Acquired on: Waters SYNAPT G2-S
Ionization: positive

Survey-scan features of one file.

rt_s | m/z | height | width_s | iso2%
7 | 98.986 | 4.9e2 | 8 | -
8 | 187.002 | 4.0e2 | 8 | -
8 | 230.247 | 3.5e2 | 6 | -
10 | 322.179 | 4.6e2 | 6 | -
10 | 549.485 | 4.5e2 | 10 | -
13 | 184.885 | 5.0e2 | 8 | -
13 | 217.119 | 4.4e2 | 9 | -
14 | 220.112 | 5.1e2 | 9 | -
15 | 138.951 | 4.6e2 | 5 | -
15 | 453.209 | 3.6e2 | 7 | -
16 | 490.211 | 4.7e2 | 10 | -
17 | 192.038 | 3.6e2 | 10 | -
18 | 209.981 | 1.2e3 | 7 | -
18 | 555.297 | 1.1e3 | 7 | -
18 | 225.865 | 7.5e2 | 9 | -
18 | 252.906 | 7.1e2 | 4 | -
19 | 140.960 | 4.1e3 | 9 | -
19 | 181.986 | 4.0e3 | 9 | -
19 | 226.873 | 1.4e3 | 6 | -
19 | 244.917 | 1.4e3 | 6 | -
19 | 168.954 | 1.2e3 | 13 | -
19 | 467.246 | 1.2e3 | 7 | -
19 | 186.923 | 5.7e2 | 10 | -
20 | 104.009 | 7.6e3 | 10 | -
20 | 106.004 | 6.4e3 | 8 | -
20 | 158.096 | 6.4e3 | 6 | -
20 | 307.096 | 6.3e3 | 7 | -
20 | 229.141 | 5.3e3 | 8 | -
20 | 399.121 | 3.9e3 | 7 | -
20 | 147.031 | 3.2e3 | 9 | -
20 | 550.342 | 2.9e3 | 5 | -
20 | 219.046 | 2.9e3 | 6 | -
20 | 594.368 | 2.8e3 | 6 | -
20 | 194.936 | 2.6e3 | 8 | -
20 | 445.263 | 2.1e3 | 7 | -
20 | 506.316 | 2.0e3 | 6 | -
20 | 638.392 | 1.8e3 | 6 | -
20 | 383.127 | 1.8e3 | 8 | -
20 | 427.116 | 1.7e3 | 8 | -
20 | 533.314 | 1.6e3 | 6 | -
20 | 229.892 | 1.4e3 | 7 | -
20 | 149.013 | 1.1e3 | 5 | -
22 | 230.889 | 1.3e4 | 6 | -
22 | 246.862 | 1.2e4 | 6 | -
22 | 316.929 | 4.3e3 | 6 | -
22 | 473.263 | 4.2e3 | 6 | -
22 | 186.900 | 3.5e3 | 7 | -
22 | 172.862 | 3.3e3 | 6 | -
22 | 156.889 | 3.1e3 | 6 | -
22 | 245.865 | 2.9e3 | 6 | -
22 | 192.940 | 2.8e3 | 8 | -
22 | 202.872 | 2.8e3 | 5 | -
22 | 208.912 | 2.7e3 | 7 | -
22 | 145.035 | 2.6e3 | 10 | -
22 | 721.505 | 2.3e3 | 8 | -
22 | 278.833 | 2.2e3 | 7 | -
22 | 489.290 | 2.2e3 | 7 | -
22 | 262.861 | 2.1e3 | 7 | -
22 | 551.344 | 2.1e3 | 6 | -
22 | 804.484 | 1.8e3 | 7 | -
22 | 240.883 | 1.8e3 | 9 | -
22 | 105.070 | 1.6e3 | 10 | -
22 | 179.086 | 1.6e3 | 5 | -
22 | 302.819 | 1.5e3 | 5 | -
22 | 615.452 | 1.5e3 | 8 | -
22 | 254.868 | 1.4e3 | 10 | -
22 | 577.337 | 1.3e3 | 16 | -
22 | 202.895 | 1.3e3 | 5 | -
22 | 936.567 | 1.2e3 | 7 | -
22 | 188.904 | 1.2e3 | 5 | -
22 | 282.905 | 1.1e3 | 7 | -
22 | 788.477 | 1.1e3 | 8 | -
22 | 459.280 | 8.8e2 | 15 | -
23 | 245.164 | 4.6e4 | 7 | 2
23 | 243.149 | 2.5e4 | 7 | -
23 | 217.133 | 2.1e4 | 7 | -
23 | 288.289 | 2.0e4 | 7 | -
23 | 275.175 | 1.6e4 | 7 | -
23 | 149.023 | 1.4e4 | 8 | -
23 | 415.210 | 1.4e4 | 7 | 8
23 | 281.162 | 1.4e4 | 7 | -
23 | 181.101 | 1.3e4 | 7 | -
23 | 316.320 | 9.2e3 | 7 | -
23 | 72.937 | 8.1e3 | 9 | -
23 | 372.242 | 7.2e3 | 7 | -
23 | 119.086 | 6.2e3 | 8 | -
23 | 231.149 | 6.2e3 | 7 | -
23 | 261.159 | 5.6e3 | 7 | -
23 | 267.146 | 5.6e3 | 7 | -
23 | 165.070 | 5.1e3 | 7 | -
23 | 96.961 | 4.8e3 | 14 | -
23 | 98.961 | 4.8e3 | 8 | -
23 | 312.325 | 4.7e3 | 7 | -
23 | 233.128 | 4.5e3 | 6 | -
23 | 297.157 | 4.5e3 | 7 | -
23 | 257.165 | 4.5e3 | 6 | -
23 | 295.194 | 4.4e3 | 9 | -
23 | 251.950 | 4.1e3 | 4 | -
23 | 166.078 | 4.0e3 | 7 | -
23 | 241.133 | 3.7e3 | 6 | -
23 | 310.310 | 3.6e3 | 8 | -
23 | 324.242 | 3.3e3 | 7 | -
23 | 121.028 | 2.7e3 | 8 | -
23 | 239.115 | 2.7e3 | 7 | -
23 | 139.988 | 2.6e3 | 9 | -
23 | 358.226 | 2.5e3 | 7 | -
23 | 308.294 | 2.4e3 | 8 | -
23 | 460.268 | 2.4e3 | 6 | -
23 | 395.206 | 2.4e3 | 9 | -
23 | 141.959 | 2.4e3 | 8 | -
23 | 516.242 | 2.3e3 | 7 | -
23 | 265.130 | 2.3e3 | 7 | -
23 | 123.117 | 2.3e3 | 7 | -
23 | 318.927 | 2.3e3 | 6 | -
23 | 722.506 | 2.2e3 | 6 | -
23 | 297.100 | 2.2e3 | 7 | -
23 | 331.049 | 2.1e3 | 7 | -
23 | 100.957 | 2.1e3 | 9 | -
23 | 358.980 | 2.0e3 | 7 | -
23 | 254.856 | 2.0e3 | 5 | -
23 | 218.867 | 1.9e3 | 5 | -
23 | 194.952 | 1.9e3 | 6 | -
23 | 370.268 | 1.9e3 | 7 | -
23 | 848.512 | 1.9e3 | 8 | -
23 | 139.050 | 1.7e3 | 6 | -
23 | 255.110 | 1.7e3 | 7 | -
23 | 760.461 | 1.6e3 | 7 | -
23 | 659.478 | 1.6e3 | 8 | -
23 | 511.271 | 1.6e3 | 9 | -
23 | 257.128 | 1.6e3 | 6 | -
23 | 179.064 | 1.6e3 | 11 | -
23 | 832.502 | 1.5e3 | 7 | -
23 | 327.200 | 1.5e3 | 14 | -
23 | 637.463 | 1.5e3 | 8 | -
23 | 131.930 | 1.5e3 | 9 | -
23 | 593.439 | 1.4e3 | 7 | -
23 | 342.238 | 1.4e3 | 7 | -
23 | 360.977 | 1.4e3 | 4 | -
23 | 423.219 | 1.3e3 | 7 | -
23 | 304.284 | 1.3e3 | 4 | -
23 | 421.251 | 1.3e3 | 4 | -
23 | 154.990 | 1.3e3 | 8 | -
23 | 543.337 | 1.3e3 | 7 | -
23 | 571.426 | 1.2e3 | 7 | -
23 | 133.086 | 1.2e3 | 10 | -
23 | 430.387 | 1.1e3 | 15 | -
23 | 271.095 | 1.1e3 | 11 | -
23 | 133.101 | 1.1e3 | 6 | -
23 | 298.876 | 1.1e3 | 5 | -
23 | 634.452 | 1.1e3 | 10 | -
23 | 678.476 | 1.1e3 | 8 | -
23 | 357.213 | 1.1e3 | 6 | -
23 | 590.425 | 1.0e3 | 7 | -
23 | 258.886 | 9.9e2 | 6 | -
23 | 716.435 | 9.6e2 | 7 | -
23 | 703.505 | 9.2e2 | 7 | -
23 | 672.409 | 8.9e2 | 6 | -
23 | 287.175 | 8.8e2 | 4 | -
23 | 81.937 | 8.7e2 | 9 | -
23 | 546.397 | 8.6e2 | 7 | -
23 | 422.293 | 8.4e2 | 6 | -
23 | 401.340 | 8.3e2 | 7 | -
23 | 391.212 | 7.9e2 | 10 | -
23 | 336.325 | 7.3e2 | 7 | -
23 | 521.331 | 7.2e2 | 11 | -
24 | 259.180 | 1.8e5 | 7 | 2
24 | 113.964 | 2.5e4 | 9 | 4
24 | 453.166 | 2.1e4 | 8 | 13
24 | 123.055 | 1.8e4 | 7 | -
24 | 315.075 | 1.8e4 | 7 | -
24 | 437.192 | 1.6e4 | 8 | 13
24 | 341.304 | 1.2e4 | 8 | -
24 | 244.263 | 1.0e4 | 7 | -
24 | 380.224 | 9.3e3 | 7 | -
24 | 299.294 | 9.1e3 | 5 | -
24 | 167.993 | 8.8e3 | 7 | -
24 | 313.273 | 8.1e3 | 8 | -
24 | 339.197 | 7.6e3 | 7 | 13
24 | 97.969 | 7.4e3 | 8 | -
24 | 323.225 | 6.3e3 | 9 | -
24 | 311.166 | 6.1e3 | 7 | -
24 | 271.263 | 5.8e3 | 6 | -
24 | 81.070 | 5.6e3 | 7 | -
24 | 273.159 | 5.5e3 | 7 | -
24 | 352.193 | 5.4e3 | 7 | -
24 | 321.315 | 4.6e3 | 9 | -
24 | 272.294 | 4.2e3 | 7 | -
24 | 281.126 | 4.2e3 | 7 | -
24 | 95.086 | 4.1e3 | 7 | -
24 | 284.294 | 3.3e3 | 9 | -
24 | 240.993 | 3.2e3 | 5 | -
24 | 191.940 | 3.1e3 | 10 | -
24 | 291.126 | 2.9e3 | 7 | -
24 | 137.132 | 2.7e3 | 8 | -
24 | 489.207 | 2.6e3 | 8 | -
24 | 106.029 | 2.6e3 | 7 | -
24 | 273.195 | 2.6e3 | 7 | -
24 | 109.101 | 2.3e3 | 7 | -
24 | 381.296 | 2.3e3 | 8 | -
24 | 277.109 | 2.2e3 | 7 | -
24 | 337.181 | 2.1e3 | 9 | -
24 | 305.155 | 1.9e3 | 9 | -
24 | 360.323 | 1.9e3 | 6 | -
24 | 256.965 | 1.9e3 | 4 | -
24 | 285.094 | 1.8e3 | 10 | -
24 | 111.968 | 1.8e3 | 9 | -
24 | 892.538 | 1.8e3 | 8 | -
24 | 152.143 | 1.7e3 | 6 | -
24 | 335.166 | 1.7e3 | 9 | -
24 | 255.149 | 1.7e3 | 7 | -
24 | 130.958 | 1.7e3 | 9 | -
24 | 300.992 | 1.7e3 | 7 | -
24 | 303.305 | 1.6e3 | 7 | -
24 | 353.265 | 1.6e3 | 7 | -
24 | 91.054 | 1.5e3 | 8 | -
24 | 141.983 | 1.5e3 | 8 | -
24 | 473.317 | 1.4e3 | 9 | -
24 | 124.965 | 1.4e3 | 13 | -
24 | 469.156 | 1.4e3 | 8 | -
24 | 121.101 | 1.3e3 | 9 | -
24 | 438.266 | 1.3e3 | 5 | -
24 | 708.509 | 1.3e3 | 7 | -
24 | 571.361 | 1.2e3 | 15 | -
24 | 142.098 | 1.2e3 | 9 | -
24 | 247.143 | 1.2e3 | 6 | -
24 | 279.231 | 1.2e3 | 9 | -
24 | 440.210 | 1.2e3 | 8 | -
24 | 295.141 | 1.2e3 | 8 | -
24 | 579.383 | 1.1e3 | 8 | -
24 | 95.953 | 1.1e3 | 9 | -
24 | 263.236 | 1.1e3 | 10 | -
24 | 744.447 | 1.0e3 | 9 | -
24 | 527.398 | 9.8e2 | 16 | -
24 | 135.117 | 9.5e2 | 11 | -
24 | 980.591 | 9.2e2 | 7 | -
24 | 422.144 | 9.2e2 | 10 | -
24 | 460.194 | 8.7e2 | 5 | -
24 | 351.130 | 8.4e2 | 4 | -
24 | 271.144 | 8.4e2 | 4 | -
25 | 338.341 | 5.1e4 | 9 | 4
25 | 615.336 | 1.2e4 | 9 | 18
25 | 822.480 | 7.6e3 | 12 | 25
25 | 219.174 | 5.7e3 | 12 | -
25 | 122.964 | 5.3e3 | 9 | -
25 | 531.406 | 5.2e3 | 10 | -
25 | 569.363 | 5.1e3 | 21 | -
25 | 379.702 | 2.8e3 | 7 | -
25 | 137.987 | 2.3e3 | 10 | -
25 | 395.366 | 2.2e3 | 10 | -
25 | 329.122 | 1.9e3 | 10 | -
25 | 188.648 | 1.6e3 | 6 | -
25 | 329.147 | 1.5e3 | 7 | -
25 | 442.170 | 1.4e3 | 9 | -
25 | 132.955 | 1.4e3 | 10 | -
25 | 265.252 | 1.3e3 | 13 | -
25 | 623.330 | 1.1e3 | 5 | -
25 | 283.077 | 1.1e3 | 13 | -
25 | 309.279 | 1.1e3 | 13 | -
25 | 408.128 | 1.1e3 | 10 | -
25 | 577.385 | 1.1e3 | 6 | -
25 | 503.148 | 9.7e2 | 15 | -
25 | 519.141 | 9.5e2 | 19 | -
25 | 240.232 | 8.4e2 | 5 | -
26 | 663.452 | 3.4e4 | 10 | 11
26 | 401.143 | 1.6e4 | 8 | 21
26 | 701.408 | 1.0e4 | 13 | 17
26 | 685.434 | 8.3e3 | 9 | 14
26 | 542.372 | 5.7e3 | 8 | -
26 | 371.716 | 2.0e3 | 9 | -
26 | 605.307 | 1.5e3 | 10 | -
26 | 399.148 | 1.4e3 | 6 | -
26 | 247.241 | 9.8e2 | 8 | -
26 | 405.140 | 9.3e2 | 7 | -
27 | 607.390 | 7.0e3 | 10 | 16
27 | 495.264 | 3.0e3 | 7 | -
27 | 551.327 | 2.7e3 | 9 | -
27 | 400.146 | 2.3e3 | 17 | -
27 | 806.504 | 1.6e3 | 9 | -
27 | 509.363 | 1.5e3 | 8 | -
27 | 572.434 | 1.4e3 | 13 | -
27 | 392.156 | 1.3e3 | 11 | -
27 | 541.873 | 1.0e3 | 10 | -
27 | 85.101 | 1.0e3 | 10 | -
27 | 449.154 | 8.5e2 | 4 | -
27 | 145.012 | 6.0e2 | 11 | -
28 | 537.394 | 6.3e5 | 14 | 9
28 | 385.171 | 2.2e4 | 14 | 8
28 | 143.016 | 1.0e4 | 14 | -
28 | 397.382 | 6.7e3 | 11 | -
28 | 534.385 | 6.6e3 | 11 | -
28 | 556.438 | 4.7e3 | 13 | -
28 | 560.469 | 4.2e3 | 15 | -
28 | 521.420 | 2.4e3 | 14 | -
28 | 570.366 | 2.0e3 | 20 | -
28 | 554.420 | 1.9e3 | 16 | -
28 | 277.182 | 1.8e3 | 14 | -
28 | 614.340 | 1.8e3 | 11 | -
28 | 161.027 | 1.6e3 | 12 | -
28 | 523.377 | 1.1e3 | 8 | -
28 | 396.370 | 9.6e2 | 5 | -
28 | 220.114 | 7.1e2 | 9 | -
28 | 378.140 | 5.5e2 | 7 | -
29 | 515.412 | 2.4e5 | 14 | 10
29 | 553.367 | 2.2e5 | 19 | 17
29 | 329.214 | 4.3e4 | 14 | 5
29 | 599.364 | 1.0e4 | 13 | 15
29 | 216.984 | 3.2e3 | 18 | -
29 | 406.172 | 1.4e3 | 11 | -
29 | 513.395 | 1.2e3 | 10 | -
29 | 369.194 | 1.1e3 | 18 | -
29 | 539.351 | 8.4e2 | 7 | -
29 | 583.385 | 8.4e2 | 17 | -
29 | 420.187 | 7.9e2 | 11 | -
29 | 389.163 | 7.0e2 | 8 | -
29 | 393.161 | 6.4e2 | 6 | -
29 | 667.349 | 6.3e2 | 11 | -
29 | 617.511 | 5.8e2 | 8 | -
31 | 347.224 | 5.9e3 | 14 | -
31 | 632.337 | 2.1e3 | 10 | -
31 | 193.089 | 1.3e3 | 14 | -
31 | 537.340 | 9.0e2 | 13 | -
31 | 592.377 | 8.8e2 | 13 | -
31 | 573.436 | 8.6e2 | 9 | -
31 | 526.394 | 8.5e2 | 8 | -
31 | 514.401 | 8.3e2 | 11 | -
31 | 578.418 | 6.3e2 | 14 | -
31 | 281.051 | 6.0e2 | 14 | -
31 | 655.363 | 5.8e2 | 13 | -
31 | 624.473 | 5.0e2 | 9 | -
32 | 558.452 | 2.6e3 | 13 | -
32 | 599.481 | 1.6e3 | 16 | -
32 | 594.414 | 1.5e3 | 13 | -
32 | 610.389 | 1.1e3 | 11 | -
32 | 191.129 | 8.0e2 | 6 | -
32 | 553.421 | 7.7e2 | 16 | -
32 | 391.189 | 5.0e2 | 6 | -
33 | 647.457 | 1.3e4 | 21 | -
33 | 556.369 | 9.5e3 | 20 | -
33 | 551.409 | 1.3e3 | 16 | -
33 | 576.403 | 1.3e3 | 15 | -
33 | 328.203 | 1.1e3 | 15 | -
33 | 536.383 | 1.1e3 | 8 | -
33 | 519.417 | 9.3e2 | 15 | -
33 | 387.179 | 7.3e2 | 7 | -
33 | 729.318 | 7.2e2 | 9 | -
33 | 549.486 | 5.0e2 | 11 | -
34 | 565.425 | 6.6e2 | 26 | -
34 | 603.531 | 4.8e2 | 16 | -
35 | 541.406 | 8.8e2 | 4 | -
35 | 567.383 | 8.6e2 | 20 | -
35 | 538.490 | 7.3e2 | 7 | -
35 | 441.800 | 4.9e2 | 9 | -
35 | 125.987 | 3.7e2 | 5 | -
36 | 584.469 | 5.4e2 | 5 | -
36 | 183.194 | 5.2e2 | 26 | -
36 | 442.299 | 4.6e2 | 6 | -
36 | 427.305 | 3.8e2 | 11 | -
37 | 553.332 | 4.9e2 | 13 | -
38 | 585.342 | 6.8e2 | 16 | -
38 | 552.506 | 5.4e2 | 7 | -
40 | 163.098 | 2.5e3 | 17 | -
40 | 162.101 | 9.5e2 | 28 | -
40 | 193.106 | 6.3e2 | 9 | -
40 | 138.066 | 5.4e2 | 18 | -
40 | 93.045 | 5.0e2 | 9 | -
40 | 187.097 | 4.7e2 | 18 | -
41 | 183.160 | 6.6e2 | 17 | -
41 | 206.140 | 6.3e2 | 16 | -
41 | 164.081 | 5.5e2 | 13 | -
41 | 205.144 | 4.6e2 | 9 | -
41 | 217.120 | 4.3e2 | 14 | -
41 | 196.119 | 4.0e2 | 7 | -
41 | 432.280 | 3.3e2 | 6 | -
42 | 175.097 | 7.7e2 | 24 | -
42 | 94.065 | 5.2e2 | 14 | -
42 | 151.108 | 4.4e2 | 9 | -
42 | 82.065 | 4.0e2 | 9 | -
42 | 215.182 | 4.0e2 | 8 | -
42 | 495.440 | 3.7e2 | 6 | -
43 | 551.502 | 1.2e3 | 32 | -
43 | 113.092 | 6.3e2 | 10 | -
43 | 168.149 | 6.0e2 | 11 | -
43 | 167.092 | 5.7e2 | 14 | -
43 | 174.078 | 5.4e2 | 9 | -
43 | 85.076 | 5.4e2 | 20 | -
43 | 122.987 | 5.4e2 | 17 | -
43 | 186.922 | 5.3e2 | 8 | -
43 | 99.092 | 4.8e2 | 8 | -
43 | 520.331 | 3.8e2 | 10 | -
43 | 301.140 | 3.4e2 | 6 | -
44 | 125.090 | 4.9e2 | 11 | -
44 | 176.117 | 4.8e2 | 23 | -
44 | 139.086 | 4.5e2 | 7 | -
44 | 243.134 | 3.7e2 | 11 | -
44 | 197.893 | 3.6e2 | 10 | -
44 | 608.383 | 3.4e2 | 5 | -
44 | 580.537 | 3.3e2 | 10 | -
46 | 193.144 | 1.2e3 | 14 | -
46 | 121.969 | 7.9e2 | 20 | -
46 | 300.871 | 4.5e2 | 6 | -
